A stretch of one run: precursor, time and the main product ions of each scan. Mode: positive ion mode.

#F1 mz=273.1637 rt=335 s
	95.085 → 0.047
	128.951 → 0.063
	146.961 → 0.061
	163.147 → 0.046
	176.971 → 0.052
	230.992 → 0.069
	234.952 → 0.213
	257.967 → 0.044
	271.151 → 0.079
	273.167 → 1.000

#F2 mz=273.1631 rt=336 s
	81.070 → 0.040
	146.961 → 0.069
	176.971 → 0.046
	198.931 → 0.044
	216.941 → 0.088
	234.951 → 0.129
	252.962 → 0.051
	257.966 → 0.048
	271.152 → 0.092
	273.167 → 1.000

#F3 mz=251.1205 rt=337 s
	59.049 → 1.000
	77.006 → 0.174
	84.960 → 0.152
	98.983 → 0.212
	166.959 → 0.297
	184.968 → 0.844
	207.986 → 0.319
	211.018 → 0.191
	229.030 → 0.216
	234.951 → 0.228

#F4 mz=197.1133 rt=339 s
	97.008 → 0.192
	106.992 → 0.799
	113.963 → 0.211
	116.976 → 0.702
	125.002 → 1.000
	131.974 → 0.171
	133.101 → 0.058
	148.018 → 0.316
	158.002 → 0.424
	176.014 → 0.386

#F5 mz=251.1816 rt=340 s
	59.049 → 1.000
	84.959 → 0.141
	98.984 → 0.156
	105.070 → 0.170
	156.974 → 0.143
	174.984 → 0.138
	184.968 → 0.487
	207.987 → 0.140
	211.018 → 0.224
	229.028 → 0.300

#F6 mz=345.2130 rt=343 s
	96.081 → 0.063
	98.096 → 0.204
	98.984 → 0.165
	174.990 → 0.043
	197.045 → 0.039
	214.122 → 0.067
	245.164 → 0.254
	246.168 → 0.048
	305.254 → 0.029
	345.218 → 1.000

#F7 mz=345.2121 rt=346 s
	98.096 → 0.118
	98.984 → 0.187
	116.995 → 0.043
	148.984 → 0.023
	197.045 → 0.087
	202.120 → 0.027
	214.122 → 0.065
	245.165 → 0.353
	246.168 → 0.042
	345.217 → 1.000

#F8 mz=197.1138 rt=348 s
	97.007 → 0.209
	106.992 → 0.936
	113.964 → 0.228
	116.976 → 0.811
	125.002 → 1.000
	131.973 → 0.190
	148.018 → 0.267
	158.003 → 0.362
	176.013 → 0.412
	179.107 → 0.082

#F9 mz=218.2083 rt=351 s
	88.076 → 0.182
	97.007 → 0.158
	106.992 → 0.674
	116.976 → 0.608
	125.003 → 1.000
	148.019 → 0.429
	157.060 → 0.177
	158.003 → 0.817
	176.014 → 0.899
	218.211 → 0.360

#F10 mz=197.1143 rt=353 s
	97.008 → 0.212
	106.992 → 0.900
	113.964 → 0.198
	116.976 → 0.603
	125.002 → 1.000
	133.101 → 0.191
	148.018 → 0.346
	158.003 → 0.310
	176.013 → 0.326
	179.107 → 0.173

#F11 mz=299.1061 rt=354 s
	127.035 → 0.117
	195.063 → 0.094
	199.147 → 0.090
	213.075 → 0.239
	241.064 → 0.116
	242.990 → 0.093
	249.092 → 0.108
	256.264 → 0.111
	259.168 → 1.000
	299.110 → 0.137

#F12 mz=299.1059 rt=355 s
	57.070 → 0.175
	121.103 → 0.159
	195.063 → 0.116
	213.074 → 0.375
	219.099 → 0.116
	231.078 → 0.134
	241.063 → 0.197
	259.077 → 0.168
	259.166 → 1.000
	299.110 → 0.249

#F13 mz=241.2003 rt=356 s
	58.065 → 1.000
	81.070 → 0.279
	84.082 → 0.095
	95.085 → 0.065
	123.117 → 0.182
	140.143 → 0.094
	148.019 → 0.070
	166.959 → 0.067
	184.969 → 0.217
	199.997 → 0.096

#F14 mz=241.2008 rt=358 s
	46.065 → 0.076
	58.065 → 1.000
	69.070 → 0.066
	81.070 → 0.223
	95.086 → 0.125
	107.085 → 0.064
	123.116 → 0.184
	148.019 → 0.087
	184.969 → 0.246
	198.120 → 0.085

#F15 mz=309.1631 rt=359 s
	59.049 → 1.000
	72.044 → 0.983
	97.065 → 0.357
	121.101 → 0.286
	161.097 → 0.306
	161.134 → 0.327
	184.886 → 0.424
	202.897 → 0.518
	291.159 → 0.454
	292.161 → 0.411

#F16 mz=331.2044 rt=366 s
	57.069 → 0.022
	67.054 → 0.016
	71.085 → 0.017
	80.947 → 0.016
	98.985 → 0.104
	149.023 → 0.078
	223.031 → 0.016
	307.169 → 0.024
	329.194 → 0.034
	331.209 → 1.000

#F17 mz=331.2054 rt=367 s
	95.087 → 0.009
	98.984 → 0.113
	116.995 → 0.009
	149.023 → 0.045
	150.027 → 0.009
	167.033 → 0.020
	177.033 → 0.009
	289.181 → 0.012
	329.193 → 0.023
	331.209 → 1.000

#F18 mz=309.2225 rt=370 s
	45.035 → 0.112
	57.033 → 0.118
	59.049 → 1.000
	72.043 → 0.253
	81.070 → 0.092
	85.099 → 0.094
	161.096 → 0.119
	242.894 → 0.095
	259.021 → 0.119
	307.152 → 0.126

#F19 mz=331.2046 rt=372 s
	81.070 → 0.023
	98.984 → 0.160
	116.995 → 0.019
	149.023 → 0.081
	174.994 → 0.016
	176.989 → 0.027
	240.196 → 0.023
	291.158 → 0.017
	329.193 → 0.165
	331.209 → 1.000

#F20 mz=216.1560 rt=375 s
	69.070 → 0.140
	97.008 → 0.142
	106.992 → 0.733
	116.976 → 0.562
	125.003 → 0.998
	133.927 → 0.123
	148.018 → 0.388
	158.003 → 0.813
	167.951 → 0.153
	176.014 → 1.000

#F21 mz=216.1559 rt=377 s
	69.070 → 0.180
	97.007 → 0.155
	97.064 → 0.119
	106.992 → 0.785
	116.976 → 0.547
	125.003 → 1.000
	135.117 → 0.248
	148.019 → 0.298
	158.002 → 0.889
	176.014 → 0.987

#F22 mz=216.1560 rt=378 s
	69.070 → 0.237
	106.992 → 0.867
	116.976 → 0.645
	125.002 → 1.000
	131.930 → 0.168
	133.928 → 0.152
	135.116 → 0.177
	148.018 → 0.468
	158.003 → 0.793
	176.013 → 0.865

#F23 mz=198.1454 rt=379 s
	97.007 → 0.201
	106.992 → 0.841
	113.963 → 0.090
	116.976 → 0.761
	125.002 → 1.000
	143.013 → 0.056
	148.018 → 0.264
	152.997 → 0.076
	158.003 → 0.377
	176.013 → 0.409

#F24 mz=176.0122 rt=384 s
	78.997 → 0.235
	97.008 → 0.531
	106.992 → 0.883
	116.976 → 0.658
	125.002 → 1.000
	130.008 → 0.092
	143.012 → 0.056
	148.018 → 0.400
	152.998 → 0.070
	176.013 → 0.069

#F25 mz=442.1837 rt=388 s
	136.112 → 0.130
	155.071 → 0.093
	157.101 → 0.095
	388.203 → 0.631
	389.206 → 0.091
	424.181 → 1.000
	425.184 → 0.237
	426.177 → 0.630
	427.178 → 0.100
	442.190 → 0.258

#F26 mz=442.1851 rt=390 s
	85.102 → 0.075
	136.112 → 0.289
	153.045 → 0.076
	173.081 → 0.095
	388.204 → 0.412
	390.201 → 0.079
	424.181 → 1.000
	425.185 → 0.213
	426.177 → 0.783
	442.191 → 0.292

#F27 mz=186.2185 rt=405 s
	46.066 → 0.077
	57.070 → 0.083
	67.055 → 0.038
	71.085 → 0.046
	81.070 → 0.060
	84.960 → 0.162
	125.990 → 0.033
	138.992 → 0.110
	162.007 → 0.111
	186.221 → 1.000

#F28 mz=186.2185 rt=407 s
	57.070 → 0.068
	71.086 → 0.103
	79.054 → 0.069
	81.071 → 0.071
	84.959 → 0.393
	109.102 → 0.077
	138.992 → 0.199
	144.139 → 0.061
	162.006 → 0.127
	186.222 → 1.000

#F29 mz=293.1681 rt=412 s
	81.069 → 0.087
	87.045 → 0.096
	101.060 → 0.087
	133.049 → 0.069
	135.117 → 0.076
	157.050 → 0.540
	222.939 → 0.106
	222.962 → 0.077
	250.143 → 0.096
	293.172 → 1.000

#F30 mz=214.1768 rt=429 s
	67.054 → 0.597
	69.070 → 0.446
	81.070 → 0.782
	95.086 → 1.000
	125.003 → 0.642
	140.067 → 0.517
	158.003 → 0.456
	158.078 → 0.867
	167.083 → 0.646
	176.014 → 0.889

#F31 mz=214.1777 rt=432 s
	81.070 → 0.634
	95.085 → 0.612
	106.992 → 0.575
	116.976 → 0.507
	125.003 → 0.612
	131.061 → 0.553
	131.930 → 0.647
	158.077 → 0.680
	167.082 → 0.769
	176.013 → 1.000

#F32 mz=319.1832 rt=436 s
	57.069 → 0.071
	81.069 → 0.070
	83.085 → 0.056
	91.055 → 0.228
	95.086 → 0.053
	105.069 → 0.056
	183.175 → 0.097
	226.216 → 0.054
	277.180 → 0.057
	319.188 → 1.000

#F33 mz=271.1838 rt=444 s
	67.055 → 0.123
	81.070 → 0.264
	93.069 → 0.131
	95.085 → 0.207
	107.086 → 0.130
	109.101 → 0.246
	119.087 → 0.143
	121.101 → 0.111
	128.950 → 0.112
	271.187 → 1.000

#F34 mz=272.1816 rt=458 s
	57.069 → 0.108
	81.070 → 0.118
	109.101 → 0.150
	133.102 → 0.093
	149.132 → 0.124
	151.148 → 0.132
	175.147 → 0.080
	195.138 → 1.000
	196.142 → 0.144
	255.160 → 0.078

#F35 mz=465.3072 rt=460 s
	45.033 → 0.468
	59.049 → 1.000
	73.029 → 0.237
	85.065 → 0.260
	89.060 → 0.571
	103.075 → 0.938
	116.074 → 0.385
	133.086 → 0.498
	147.101 → 0.580
	177.113 → 0.344

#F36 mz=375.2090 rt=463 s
	81.070 → 0.041
	176.979 → 0.046
	182.990 → 0.036
	194.990 → 0.087
	297.138 → 0.042
	337.104 → 0.038
	355.114 → 0.172
	373.218 → 0.055
	373.256 → 0.036
	375.214 → 1.000

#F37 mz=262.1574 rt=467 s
	61.011 → 0.053
	79.021 → 0.106
	91.054 → 0.331
	92.057 → 0.055
	117.071 → 0.160
	161.077 → 0.049
	201.110 → 0.059
	203.125 → 1.000
	204.129 → 0.163
	219.121 → 0.057

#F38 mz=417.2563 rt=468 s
	81.071 → 0.020
	107.086 → 0.028
	109.101 → 0.023
	121.100 → 0.016
	149.132 → 0.018
	355.114 → 0.030
	359.218 → 0.090
	377.103 → 0.091
	401.265 → 0.017
	417.261 → 1.000

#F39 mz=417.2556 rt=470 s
	81.069 → 0.034
	109.101 → 0.023
	135.116 → 0.025
	149.132 → 0.023
	159.117 → 0.017
	359.219 → 0.135
	377.103 → 0.039
	378.103 → 0.019
	401.267 → 0.032
	417.261 → 1.000

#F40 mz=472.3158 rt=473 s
	45.033 → 0.352
	59.049 → 0.717
	87.044 → 0.239
	89.059 → 0.426
	103.075 → 0.485
	116.074 → 0.382
	133.087 → 0.254
	147.101 → 0.197
	331.188 → 1.000
	332.191 → 0.216

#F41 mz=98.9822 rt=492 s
	59.048 → 0.009
	60.044 → 0.052
	69.040 → 0.006
	69.067 → 0.005
	80.045 → 0.005
	80.973 → 0.290
	98.984 → 1.000

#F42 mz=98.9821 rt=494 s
	55.054 → 0.007
	56.048 → 0.014
	58.031 → 0.012
	59.049 → 0.027
	59.060 → 0.015
	60.044 → 0.081
	68.998 → 0.009
	70.063 → 0.007
	80.973 → 0.226
	98.984 → 1.000

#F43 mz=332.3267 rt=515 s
	58.065 → 0.178
	91.054 → 0.650
	92.058 → 0.059
	98.984 → 1.000
	116.994 → 0.077
	140.011 → 0.050
	149.023 → 0.094
	240.268 → 0.652
	241.272 → 0.109
	332.331 → 0.684

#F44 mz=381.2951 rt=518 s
	69.069 → 0.400
	81.070 → 1.000
	95.086 → 0.743
	107.086 → 0.331
	109.101 → 0.586
	119.085 → 0.330
	121.101 → 0.414
	135.117 → 0.438
	147.116 → 0.441
	149.132 → 0.312

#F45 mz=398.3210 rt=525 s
	69.070 → 0.257
	81.070 → 1.000
	93.070 → 0.261
	95.085 → 0.494
	107.085 → 0.297
	109.101 → 0.359
	119.085 → 0.350
	133.101 → 0.252
	135.116 → 0.247
	147.117 → 0.327

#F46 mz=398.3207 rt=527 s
	69.070 → 0.278
	81.070 → 1.000
	93.070 → 0.191
	95.086 → 0.436
	105.070 → 0.189
	107.085 → 0.229
	109.101 → 0.311
	119.086 → 0.221
	121.101 → 0.185
	271.242 → 0.180

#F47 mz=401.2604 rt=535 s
	69.069 → 0.014
	81.070 → 0.026
	95.085 → 0.019
	105.071 → 0.011
	107.086 → 0.011
	109.102 → 0.017
	119.085 → 0.012
	133.101 → 0.014
	149.132 → 0.010
	401.266 → 1.000

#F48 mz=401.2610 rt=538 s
	69.070 → 0.007
	81.070 → 0.018
	107.085 → 0.006
	121.102 → 0.007
	135.118 → 0.007
	182.091 → 0.007
	401.266 → 1.000

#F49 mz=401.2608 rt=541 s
	69.069 → 0.005
	81.070 → 0.022
	95.085 → 0.009
	109.101 → 0.007
	401.266 → 1.000

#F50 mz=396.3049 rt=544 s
	81.070 → 1.000
	93.070 → 0.464
	95.085 → 0.476
	107.085 → 0.538
	109.101 → 0.588
	121.101 → 0.360
	135.117 → 0.895
	137.097 → 0.348
	147.117 → 0.624
	159.117 → 0.364

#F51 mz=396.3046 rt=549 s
	69.070 → 0.176
	81.070 → 1.000
	93.070 → 0.236
	95.086 → 0.242
	107.085 → 0.169
	109.101 → 0.162
	121.101 → 0.234
	177.164 → 0.226
	201.163 → 0.230
	205.158 → 0.145

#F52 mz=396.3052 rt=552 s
	69.070 → 0.292
	81.070 → 1.000
	93.070 → 0.204
	95.085 → 0.306
	107.085 → 0.352
	135.116 → 0.270
	147.116 → 0.230
	149.132 → 0.218
	177.163 → 0.227
	201.164 → 0.263

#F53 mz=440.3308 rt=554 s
	69.069 → 0.637
	81.070 → 1.000
	95.086 → 0.647
	107.085 → 0.447
	109.101 → 0.456
	121.101 → 0.460
	147.117 → 0.633
	203.179 → 0.682
	271.242 → 0.646
	401.266 → 0.581

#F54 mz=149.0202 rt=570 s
	65.038 → 0.593
	87.004 → 0.313
	93.034 → 0.206
	93.070 → 0.237
	96.009 → 0.448
	105.069 → 0.230
	110.020 → 0.419
	121.028 → 1.000
	121.040 → 0.486
	149.023 → 0.989

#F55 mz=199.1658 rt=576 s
	55.054 → 0.174
	57.070 → 0.032
	69.070 → 1.000
	83.085 → 0.050
	102.092 → 0.040
	111.116 → 0.133
	115.963 → 0.028
	125.002 → 0.060
	158.154 → 0.159
	159.156 → 0.031

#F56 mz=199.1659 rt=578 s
	55.054 → 0.211
	57.070 → 0.045
	69.070 → 1.000
	70.073 → 0.065
	83.086 → 0.039
	102.092 → 0.047
	111.117 → 0.149
	125.003 → 0.070
	158.154 → 0.178
	176.013 → 0.044

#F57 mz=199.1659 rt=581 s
	55.054 → 0.191
	69.070 → 1.000
	102.091 → 0.162
	106.992 → 0.132
	111.117 → 0.115
	125.002 → 0.117
	128.950 → 0.087
	145.102 → 0.113
	157.101 → 0.151
	158.154 → 0.943

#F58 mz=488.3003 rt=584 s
	81.070 → 0.077
	95.085 → 0.045
	109.101 → 0.050
	135.117 → 0.066
	147.116 → 0.034
	149.132 → 0.032
	427.281 → 1.000
	428.285 → 0.269
	469.291 → 0.062
	488.306 → 0.837

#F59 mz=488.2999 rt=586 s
	81.069 → 0.043
	93.070 → 0.038
	95.086 → 0.044
	135.117 → 0.070
	427.282 → 1.000
	428.286 → 0.315
	429.290 → 0.046
	447.343 → 0.043
	469.293 → 0.051
	488.306 → 0.874

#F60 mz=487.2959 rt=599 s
	81.069 → 0.010
	95.085 → 0.013
	427.282 → 1.000
	428.285 → 0.265
	429.288 → 0.036
	447.344 → 0.010
	487.303 → 0.470

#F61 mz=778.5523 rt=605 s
	184.073 → 0.126
	309.241 → 0.020
	387.286 → 0.213
	388.290 → 0.087
	389.274 → 0.021
	411.253 → 0.042
	589.516 → 0.021
	603.535 → 0.022
	776.602 → 0.022
	778.562 → 1.000

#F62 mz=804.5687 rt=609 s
	184.073 → 0.079
	261.222 → 0.008
	285.243 → 0.036
	335.258 → 0.022
	412.256 → 0.007
	502.352 → 0.026
	503.355 → 0.010
	520.362 → 0.024
	545.457 → 0.007
	804.578 → 1.000

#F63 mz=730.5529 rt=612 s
	184.074 → 0.005
	387.286 → 0.012
	428.337 → 0.011
	446.347 → 0.007
	502.351 → 0.009
	520.364 → 0.006
	730.562 → 1.000

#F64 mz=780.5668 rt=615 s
	184.074 → 0.049
	285.242 → 0.020
	387.287 → 0.021
	478.353 → 0.018
	519.438 → 0.012
	520.363 → 0.015
	675.497 → 0.019
	778.569 → 0.041
	778.618 → 0.015
	780.577 → 1.000

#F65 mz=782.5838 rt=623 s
	184.073 → 0.024
	429.297 → 0.009
	478.351 → 0.013
	504.366 → 0.006
	522.380 → 0.010
	780.577 → 0.042
	782.592 → 1.000

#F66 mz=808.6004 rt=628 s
	261.221 → 0.021
	285.242 → 0.064
	335.258 → 0.063
	406.329 → 0.020
	504.368 → 0.022
	522.378 → 0.017
	545.456 → 0.019
	585.448 → 0.020
	806.593 → 0.074
	808.609 → 1.000

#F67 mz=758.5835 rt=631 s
	184.072 → 0.013
	456.368 → 0.007
	474.378 → 0.009
	502.350 → 0.007
	571.472 → 0.025
	572.475 → 0.007
	756.577 → 0.023
	758.593 → 1.000

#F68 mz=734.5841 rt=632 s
	184.073 → 0.007
	446.348 → 0.005
	472.363 → 0.006
	731.563 → 0.009
	732.577 → 0.129
	734.592 → 1.000

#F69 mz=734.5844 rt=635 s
	184.073 → 0.006
	456.367 → 0.005
	474.378 → 0.011
	732.577 → 0.080
	734.592 → 1.000

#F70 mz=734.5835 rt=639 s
	184.073 → 0.008
	446.349 → 0.008
	456.368 → 0.008
	472.362 → 0.005
	474.378 → 0.016
	478.353 → 0.006
	731.567 → 0.006
	732.577 → 0.106
	734.593 → 1.000

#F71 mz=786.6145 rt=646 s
	184.073 → 0.180
	261.221 → 0.327
	285.242 → 0.615
	305.211 → 0.527
	306.214 → 0.111
	335.258 → 0.448
	359.258 → 0.141
	545.456 → 0.132
	784.609 → 0.175
	786.625 → 1.000

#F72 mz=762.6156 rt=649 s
	184.073 → 0.030
	307.226 → 0.013
	456.368 → 0.011
	474.379 → 0.016
	571.472 → 0.033
	575.504 → 0.010
	758.591 → 0.012
	759.596 → 0.032
	760.609 → 0.628
	762.623 → 1.000

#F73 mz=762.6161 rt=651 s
	184.073 → 0.021
	305.211 → 0.022
	307.227 → 0.023
	335.257 → 0.062
	474.378 → 0.014
	571.472 → 0.038
	572.476 → 0.015
	759.597 → 0.024
	760.609 → 0.438
	762.624 → 1.000

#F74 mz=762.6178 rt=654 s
	184.073 → 0.034
	213.163 → 0.028
	305.212 → 0.046
	335.259 → 0.179
	336.262 → 0.034
	427.358 → 0.034
	571.474 → 0.037
	759.597 → 0.041
	760.609 → 0.502
	762.625 → 1.000

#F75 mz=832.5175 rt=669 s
	184.073 → 0.128
	259.206 → 0.118
	261.221 → 0.274
	311.259 → 1.000
	312.261 → 0.173
	313.274 → 0.436
	333.242 → 0.160
	335.258 → 0.872
	336.262 → 0.180
	571.473 → 0.196

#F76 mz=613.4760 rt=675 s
	67.054 → 0.317
	81.070 → 0.572
	161.132 → 0.416
	173.132 → 0.281
	175.149 → 0.282
	259.205 → 0.552
	261.221 → 0.472
	335.258 → 1.000
	337.273 → 0.577
	613.483 → 0.374

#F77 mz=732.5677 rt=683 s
	81.070 → 0.050
	285.240 → 0.051
	311.256 → 0.049
	446.348 → 0.055
	472.362 → 0.051
	474.378 → 0.193
	475.383 → 0.073
	494.349 → 0.083
	730.563 → 0.067
	732.577 → 1.000

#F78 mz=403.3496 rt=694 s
	69.069 → 0.156
	97.102 → 0.144
	136.052 → 0.190
	137.059 → 1.000
	138.066 → 0.284
	163.075 → 0.142
	177.091 → 0.591
	178.095 → 0.123
	201.164 → 0.541
	403.354 → 0.113

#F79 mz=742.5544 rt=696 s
	81.070 → 0.091
	283.205 → 1.000
	284.208 → 0.183
	285.242 → 0.123
	301.216 → 0.088
	311.257 → 0.094
	313.273 → 0.102
	339.289 → 0.098
	340.005 → 0.078
	549.489 → 0.075

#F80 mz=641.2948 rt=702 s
	71.086 → 0.070
	81.069 → 0.136
	95.085 → 0.094
	107.085 → 0.075
	121.101 → 0.239
	149.132 → 0.102
	205.195 → 1.000
	206.198 → 0.071
	267.268 → 0.132
	340.006 → 0.118

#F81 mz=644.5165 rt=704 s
	81.070 → 0.127
	93.069 → 0.036
	95.086 → 0.052
	109.101 → 0.039
	121.101 → 0.319
	135.117 → 0.032
	149.133 → 0.126
	205.195 → 1.000
	206.198 → 0.141
	271.242 → 0.057

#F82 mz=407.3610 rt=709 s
	81.070 → 0.423
	107.086 → 0.573
	121.101 → 0.539
	133.101 → 1.000
	147.117 → 0.953
	175.147 → 0.395
	201.164 → 0.510
	203.179 → 0.747
	217.194 → 0.711
	323.274 → 0.430

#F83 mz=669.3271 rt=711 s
	57.070 → 0.643
	60.080 → 0.310
	71.085 → 0.327
	95.085 → 0.609
	109.101 → 0.510
	123.117 → 0.348
	267.212 → 0.303
	285.223 → 0.488
	295.299 → 0.648
	340.005 → 1.000

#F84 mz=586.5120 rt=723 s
	81.070 → 0.186
	95.085 → 0.074
	121.101 → 0.420
	123.117 → 0.057
	135.117 → 0.073
	149.133 → 0.186
	205.195 → 1.000
	206.198 → 0.162
	313.275 → 0.058
	339.290 → 0.058

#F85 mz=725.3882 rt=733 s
	57.070 → 0.104
	60.081 → 1.000
	61.085 → 0.110
	109.101 → 0.105
	203.179 → 0.100
	313.276 → 0.133
	340.004 → 0.177
	607.393 → 0.180
	685.434 → 0.465
	686.439 → 0.230

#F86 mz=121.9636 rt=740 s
	55.053 → 0.095
	62.928 → 1.000
	64.928 → 0.447
	94.028 → 0.114
	103.955 → 0.085
	105.071 → 0.128
	107.073 → 0.137
	120.080 → 0.081
	121.966 → 0.242

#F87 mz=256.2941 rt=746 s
	45.034 → 0.175
	57.070 → 0.533
	58.073 → 0.037
	71.085 → 0.752
	72.089 → 0.046
	87.045 → 0.053
	89.059 → 0.214
	144.175 → 1.000
	145.178 → 0.178
	159.116 → 0.040

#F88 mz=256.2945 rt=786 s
	45.033 → 0.035
	57.070 → 0.827
	58.073 → 0.032
	71.049 → 0.031
	71.085 → 0.519
	72.089 → 0.047
	85.101 → 0.030
	89.060 → 0.083
	144.175 → 1.000
	145.179 → 0.120

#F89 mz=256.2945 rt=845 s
	45.034 → 0.032
	55.054 → 0.030
	57.070 → 0.742
	58.072 → 0.069
	71.085 → 0.751
	72.088 → 0.068
	89.061 → 0.055
	142.159 → 0.047
	144.175 → 1.000
	145.177 → 0.151

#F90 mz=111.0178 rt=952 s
	68.993 → 0.119
	77.999 → 0.179
	78.998 → 0.104
	87.004 → 0.696
	93.009 → 0.112
	96.010 → 1.000
	97.009 → 0.145
	100.011 → 0.172
	105.015 → 0.112
	106.015 → 0.286

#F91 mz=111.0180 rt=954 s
	68.994 → 0.094
	77.999 → 0.182
	81.937 → 0.095
	86.007 → 0.049
	87.004 → 0.590
	88.004 → 0.057
	96.009 → 1.000
	97.027 → 0.049
	105.014 → 0.129
	109.023 → 0.051

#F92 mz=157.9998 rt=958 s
	56.965 → 0.417
	58.065 → 0.430
	97.007 → 1.000
	106.991 → 0.638
	115.964 → 0.387
	116.976 → 0.393
	120.023 → 0.317
	125.002 → 0.765
	133.974 → 0.402
	148.019 → 0.266

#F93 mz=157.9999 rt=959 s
	56.964 → 0.464
	58.065 → 0.355
	97.007 → 0.980
	106.992 → 0.545
	115.964 → 0.490
	116.976 → 0.595
	120.023 → 0.281
	125.003 → 1.000
	133.974 → 0.369
	148.019 → 0.301

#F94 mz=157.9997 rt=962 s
	56.965 → 0.338
	58.065 → 0.241
	78.997 → 0.231
	97.008 → 1.000
	106.992 → 0.540
	115.964 → 0.293
	116.976 → 0.319
	125.002 → 0.766
	131.975 → 0.191
	148.018 → 0.258

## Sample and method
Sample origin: Taonia atomaria
MS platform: LCMS q-TOF
Sample: extract: methanol surface dip (5 s); material: thallus surface
Dataset: Taonia atomaria intrathallE project LCMS pos
MassIVE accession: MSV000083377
